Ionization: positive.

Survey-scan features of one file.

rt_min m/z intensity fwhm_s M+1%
8.11 185.928 1.1e1 11 -
8.11 101.070 9.1e0 16 -
8.11 285.847 8.1e0 8 -
8.11 445.766 8.1e0 11 -
8.11 146.992 5.2e0 7 -
8.13 296.889 1.6e1 10 -
8.13 147.956 1.4e1 8 -
8.13 211.430 1.2e1 11 -
8.13 106.908 9.1e0 9 -
8.13 130.012 7.5e0 18 -
8.14 181.927 1.8e1 3 -
8.14 243.888 1.7e1 11 -
8.14 441.788 1.1e1 4 -
8.14 287.851 1.0e1 14 -
8.14 174.963 5.1e0 14 -
8.14 176.962 5.1e0 10 -
8.16 161.973 1.4e1 15 -
8.16 100.468 9.8e0 11 -
8.18 119.961 1.8e1 12 -
8.18 116.977 1.7e1 4 -
8.18 103.963 1.6e1 4 -
8.18 130.971 8.1e0 6 -
8.18 100.310 7.8e0 11 -
8.18 106.996 7.1e0 12 -
8.20 105.963 6.1e0 6 -
8.20 106.913 6.1e0 16 -
8.21 100.148 1.4e1 5 -
8.21 391.286 9.1e0 8 -
8.21 100.582 9.1e0 7 -
8.21 137.924 4.1e0 13 -
8.23 299.886 1.1e1 16 -
8.23 285.914 9.1e0 6 -
8.23 102.100 6.1e0 4 -
8.25 228.202 2.5e1 8 -
8.25 124.962 2.0e1 24 -
8.25 147.936 1.7e1 14 -
8.25 295.887 1.7e1 11 -
8.25 135.973 1.3e1 13 -
8.28 118.967 1.1e1 8 -
8.28 333.825 8.1e0 7 -
